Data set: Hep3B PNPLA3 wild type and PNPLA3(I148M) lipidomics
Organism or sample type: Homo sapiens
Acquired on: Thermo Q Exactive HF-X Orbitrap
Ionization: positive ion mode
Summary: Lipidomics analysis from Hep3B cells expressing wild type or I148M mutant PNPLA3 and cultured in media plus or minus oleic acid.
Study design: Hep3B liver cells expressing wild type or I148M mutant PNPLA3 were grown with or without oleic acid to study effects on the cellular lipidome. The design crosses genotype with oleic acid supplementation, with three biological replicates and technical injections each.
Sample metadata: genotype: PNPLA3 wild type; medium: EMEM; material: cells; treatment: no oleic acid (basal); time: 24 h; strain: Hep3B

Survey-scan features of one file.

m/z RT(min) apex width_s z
886.7703 19.49 6.3e5 4 -
1377.9780 19.49 5.9e5 11 1
968.9162 19.51 2.1e6 4 1
970.7852 19.51 1.9e6 5 1
977.7540 19.51 5.5e5 6 -
951.8839 19.52 1.6e6 6 1
1425.9744 19.52 6.3e5 10 1
383.3305 19.52 5.9e5 9 -
953.7479 19.52 5.4e5 11 -
1395.0060 19.54 3.6e6 12 1
951.7403 19.54 1.7e6 10 -
1403.9953 19.54 1.2e6 9 -
1368.9895 19.54 1.0e6 11 -
313.1432 19.54 6.2e5 105 -
838.7462 19.54 5.6e5 4 -
1002.8122 19.54 5.2e5 9 -
1421.0206 19.55 7.1e6 11 1
1267.1612 19.55 1.3e6 4 1
1250.1367 19.55 1.0e6 4 1
504.0407 19.55 6.7e5 38 -
716.5516 19.55 5.2e5 15 -
912.8017 19.57 1.5e6 5 1
438.3788 19.57 1.0e6 280 -
970.8389 19.57 9.3e5 12 -
975.8084 19.57 7.2e5 12 -
1398.0150 19.57 6.3e5 9 -
891.6837 19.58 4.5e6 5 1
926.7802 19.58 4.4e6 7 1
865.6680 19.58 4.3e6 4 1
900.7679 19.58 3.3e6 4 1
952.7955 19.58 2.9e6 6 1
917.6988 19.58 2.9e6 7 1
1430.0071 19.58 2.5e6 8 1
886.7802 19.58 2.2e6 4 -
927.7371 19.58 1.9e6 10 1
1456.0240 19.58 1.5e6 5 1
1404.9965 19.58 1.3e6 9 1
599.5025 19.58 1.2e6 6 -
1452.9961 19.58 1.0e6 9 -
943.7081 19.58 9.3e5 11 -
